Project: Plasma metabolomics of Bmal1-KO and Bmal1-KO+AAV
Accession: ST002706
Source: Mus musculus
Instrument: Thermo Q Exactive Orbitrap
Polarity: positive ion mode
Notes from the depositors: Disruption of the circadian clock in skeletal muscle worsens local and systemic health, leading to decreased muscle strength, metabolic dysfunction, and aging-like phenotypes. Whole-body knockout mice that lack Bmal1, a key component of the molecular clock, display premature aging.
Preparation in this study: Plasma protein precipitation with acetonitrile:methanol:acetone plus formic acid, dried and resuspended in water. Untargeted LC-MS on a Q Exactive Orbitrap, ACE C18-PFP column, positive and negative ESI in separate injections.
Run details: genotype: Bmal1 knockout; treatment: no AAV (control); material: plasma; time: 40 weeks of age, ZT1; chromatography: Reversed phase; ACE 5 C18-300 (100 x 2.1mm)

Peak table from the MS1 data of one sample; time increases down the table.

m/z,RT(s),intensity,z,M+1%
170.055,789,1.3e5,-,-
548.273,790,1.3e5,1,37
259.190,790,3.2e5,1,16
270.623,790,2.2e5,2,32
524.274,790,2.0e5,-,-
258.623,790,1.5e5,2,20
500.273,790,1.4e5,1,32
84.064,790,2.6e5,-,-
786.597,791,1.6e5,1,50
84.081,791,1.7e5,-,-
122.547,791,2.9e5,-,-
247.166,791,1.1e5,-,-
90.526,792,7.9e5,-,-
504.301,792,5.8e5,1,24
140.068,792,3.1e5,-,-
255.231,792,1.6e5,1,17
808.578,792,2.2e5,-,-
151.035,792,1.4e5,1,11
828.549,792,1.0e5,1,59
99.531,793,7.4e5,-,-
179.106,793,1.9e5,1,11
125.986,793,1.8e5,-,-
257.210,793,1.1e5,-,-
81.521,793,2.2e5,-,-
810.596,793,1.0e5,-,-
209.153,793,2.2e5,1,13
606.294,793,1.6e5,1,37
211.169,793,1.3e5,1,18
295.657,794,2.4e5,2,46
303.646,794,8.0e5,2,36
311.632,794,1.5e5,2,41
82.537,794,2.9e5,-,-
528.307,794,3.1e5,1,26
299.632,794,2.2e5,-,-
563.312,794,1.8e5,2,49
508.340,794,1.7e5,1,29
284.159,794,1.2e5,2,46
575.311,794,1.1e5,2,51
567.323,795,5.4e5,-,-
283.657,795,2.5e5,1,22
551.312,795,2.5e5,2,56
239.127,795,1.6e5,-,-
301.133,795,1.1e5,-,-
544.690,795,1.1e5,-,-
502.326,796,3.3e5,-,-
502.335,796,3.3e5,-,-
370.295,796,1.1e5,-,-
526.332,796,1.1e5,-,-
520.652,796,5.2e5,-,-
544.672,796,1.2e5,-,-
547.797,796,1.1e5,2,71
130.211,796,1.0e5,-,-
287.632,796,6.9e5,-,-
272.159,796,3.5e5,-,-
288.633,796,2.7e5,-,-
288.651,796,1.3e5,-,-
104.103,796,1.3e5,-,-
798.978,796,1.1e5,-,-
280.663,796,1.0e5,-,-
531.321,797,2.3e5,2,51
521.011,797,1.1e5,-,-
81.521,797,2.2e5,-,-
539.310,797,5.5e5,2,62
289.631,797,1.4e5,2,51
249.148,797,1.0e5,-,-
289.132,797,1.8e5,-,-
547.299,797,1.4e5,-,-
271.657,798,7.2e5,-,-
431.315,798,4.9e5,1,31
272.657,798,1.7e5,-,-
559.299,798,1.3e5,-,-
288.134,798,2.1e5,-,-
287.130,798,1.5e5,-,-
82.537,799,2.4e5,-,-
197.153,799,2.2e5,-,-
253.179,800,2.2e5,1,18
81.521,800,1.8e5,-,-
135.101,801,1.1e5,-,-
504.307,801,6.9e5,1,29
558.295,801,2.8e5,-,-
121.065,801,1.2e5,-,-
592.336,801,1.6e5,1,37
94.546,801,1.1e5,-,-
141.091,802,1.3e5,-,-
454.292,802,6.2e5,1,23
528.307,802,1.8e5,1,27
84.081,803,1.7e5,-,-
370.294,803,5.7e5,1,24
258.278,803,1.7e5,1,18
125.986,804,2.1e5,-,-
99.531,804,7.0e5,-,-
82.538,804,3.1e5,-,-
111.044,804,1.7e5,-,-
193.122,804,1.4e5,1,13
259.190,804,4.9e5,1,15
129.055,804,3.4e5,1,7
147.065,804,3.0e5,1,7
101.060,804,2.0e5,-,-
281.172,804,1.1e5,1,19
119.090,805,1.6e5,-,-
